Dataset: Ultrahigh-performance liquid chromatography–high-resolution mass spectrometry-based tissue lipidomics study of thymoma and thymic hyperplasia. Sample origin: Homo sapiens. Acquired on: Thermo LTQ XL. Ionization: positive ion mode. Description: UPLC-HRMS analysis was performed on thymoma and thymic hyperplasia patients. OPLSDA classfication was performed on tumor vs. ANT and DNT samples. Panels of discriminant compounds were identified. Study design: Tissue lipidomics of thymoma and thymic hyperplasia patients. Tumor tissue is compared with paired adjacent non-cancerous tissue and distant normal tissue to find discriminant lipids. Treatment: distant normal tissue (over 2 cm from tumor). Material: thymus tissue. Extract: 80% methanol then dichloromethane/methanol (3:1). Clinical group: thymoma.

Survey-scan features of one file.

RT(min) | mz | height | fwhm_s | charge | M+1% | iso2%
0.86 | 130.086 | 2.0e4 | 7 | - | - | -
0.86 | 1001.558 | 1.7e4 | 6 | - | - | -
0.86 | 361.273 | 1.6e4 | 4 | - | - | -
0.87 | 1029.591 | 7.1e4 | 6 | 1 | 61 | -
0.87 | 324.289 | 4.2e4 | 5 | - | - | -
0.87 | 542.712 | 3.9e4 | 6 | 2 | 71 | -
0.87 | 298.347 | 3.2e4 | 4 | - | - | -
0.87 | 308.279 | 2.6e4 | 5 | - | - | -
0.87 | 287.222 | 2.6e4 | 4 | - | - | -
0.87 | 342.372 | 2.4e4 | 5 | - | - | -
0.87 | 820.597 | 1.9e4 | 5 | - | - | -
0.87 | 546.397 | 1.7e4 | 5 | - | - | -
0.87 | 965.505 | 1.5e4 | 5 | - | - | -
0.87 | 977.559 | 1.3e4 | 7 | - | - | -
0.87 | 864.623 | 1.3e4 | 8 | - | - | -
0.87 | 337.273 | 1.3e4 | 4 | - | - | -
0.87 | 1084.411 | 9.0e3 | 6 | - | - | -
0.87 | 304.248 | 9.0e3 | 4 | - | - | -
0.87 | 1142.265 | 6.8e3 | 5 | - | - | -
0.89 | 732.544 | 3.2e4 | 5 | 1 | 55 | -
0.89 | 776.570 | 3.1e4 | 5 | 1 | 38 | -
0.89 | 658.507 | 3.0e4 | 7 | 1 | 37 | -
0.89 | 746.559 | 2.5e4 | 7 | 1 | 50 | -
0.89 | 1047.643 | 2.3e4 | 8 | - | - | -
0.89 | 119.574 | 2.3e4 | 6 | - | - | -
0.89 | 482.322 | 2.2e4 | 5 | - | - | -
0.89 | 938.571 | 2.2e4 | 5 | 1 | 76 | -
0.89 | 484.280 | 2.0e4 | 4 | - | - | -
0.89 | 977.379 | 1.9e4 | 13 | 1 | 54 | -
0.89 | 790.587 | 1.6e4 | 8 | - | - | -
0.89 | 753.474 | 9.5e3 | 7 | - | - | -
0.90 | 400.378 | 8.2e4 | 4 | 1 | 14 | -
0.90 | 688.518 | 6.5e4 | 5 | 1 | 32 | -
0.90 | 548.254 | 2.9e4 | 5 | - | - | -
0.90 | 702.534 | 2.2e4 | 6 | - | - | -
0.90 | 704.364 | 2.2e4 | 7 | 2 | 124 | -
0.90 | 1023.641 | 1.9e4 | 11 | - | - | -
0.90 | 516.248 | 1.3e4 | 5 | - | - | -
0.90 | 548.299 | 1.1e4 | 9 | - | - | -
0.90 | 628.221 | 9.5e3 | 7 | - | - | -
0.90 | 146.165 | 8.6e3 | 10 | - | - | -
0.90 | 576.331 | 7.9e3 | 7 | - | - | -
0.90 | 147.112 | 7.6e3 | 22 | - | - | -
0.92 | 463.130 | 5.7e4 | 4 | - | - | -
0.92 | 478.273 | 5.3e4 | 7 | - | - | -
0.92 | 320.258 | 5.2e4 | 5 | - | - | -
0.92 | 286.310 | 5.1e4 | 4 | - | - | -
0.92 | 526.429 | 4.6e4 | 8 | - | - | -
0.92 | 614.482 | 4.5e4 | 6 | 1 | 32 | -
0.92 | 400.341 | 4.0e4 | 4 | - | - | -
0.92 | 530.343 | 3.5e4 | 6 | 1 | 38 | -
0.92 | 303.231 | 2.0e4 | 7 | - | - | -
0.92 | 478.346 | 1.7e4 | 4 | - | - | -
0.92 | 466.292 | 1.1e4 | 5 | - | - | -
0.92 | 370.294 | 7.2e3 | 4 | - | - | -
0.93 | 426.357 | 4.5e4 | 4 | - | - | -
0.93 | 508.187 | 4.0e4 | 4 | - | - | -
0.93 | 348.289 | 3.4e4 | 6 | - | - | -
0.93 | 1031.607 | 3.0e4 | 5 | 1 | 60 | -
0.93 | 973.622 | 2.7e4 | 4 | 1 | 63 | -
0.93 | 999.637 | 2.4e4 | 8 | 1 | 60 | -
0.93 | 242.284 | 2.1e4 | 4 | - | - | -
0.93 | 460.280 | 1.6e4 | 7 | - | - | -
0.93 | 561.395 | 1.1e4 | 4 | - | - | -
0.93 | 577.369 | 1.0e4 | 4 | - | - | -
0.93 | 312.326 | 1.0e4 | 8 | - | - | -
0.93 | 535.214 | 8.4e3 | 11 | - | - | -
0.93 | 507.349 | 6.8e3 | 6 | - | - | -
0.95 | 1007.606 | 6.2e4 | 4 | 1 | 54 | -
0.95 | 570.455 | 5.1e4 | 8 | 1 | 25 | -
0.95 | 482.403 | 4.3e4 | 9 | 1 | 26 | -
0.95 | 522.371 | 2.4e4 | 7 | - | - | -
0.95 | 339.336 | 2.3e4 | 6 | - | - | -
0.95 | 678.211 | 2.1e4 | 12 | - | - | -
0.95 | 429.126 | 1.2e4 | 5 | - | - | -
0.95 | 654.329 | 1.0e4 | 4 | - | - | -
0.95 | 278.248 | 8.1e3 | 6 | - | - | -
0.95 | 534.293 | 5.7e3 | 4 | - | - | -
0.96 | 1025.654 | 2.6e4 | 5 | 1 | 54 | -
0.96 | 983.607 | 2.5e4 | 5 | 1 | 55 | -
0.96 | 384.346 | 2.2e4 | 16 | - | - | -
0.96 | 552.304 | 2.1e4 | 5 | - | - | -
0.96 | 352.320 | 1.4e4 | 8 | - | - | -
0.96 | 600.286 | 1.3e4 | 5 | - | - | -
0.96 | 490.704 | 1.1e4 | 5 | - | - | -
0.96 | 497.331 | 8.6e3 | 5 | - | - | -
0.96 | 617.938 | 8.5e3 | 5 | - | - | -
0.96 | 124.086 | 8.4e3 | 5 | - | - | -
0.96 | 339.288 | 7.3e3 | 4 | - | - | -
0.96 | 818.619 | 6.6e3 | 5 | - | - | -
0.96 | 241.385 | 6.6e3 | 5 | - | - | -
0.96 | 443.333 | 5.1e3 | 8 | - | - | -
0.98 | 975.639 | 4.1e4 | 5 | 1 | 49 | -
0.98 | 1059.638 | 2.6e4 | 4 | - | - | -
0.98 | 518.320 | 2.5e4 | 6 | - | - | -
0.98 | 452.393 | 1.5e4 | 5 | - | - | -
0.98 | 527.433 | 1.3e4 | 8 | - | - | -
0.98 | 750.387 | 1.3e4 | 5 | - | - | -
0.98 | 488.393 | 7.2e3 | 14 | - | - | -
0.99 | 548.369 | 5.8e4 | 5 | 1 | 21 | -
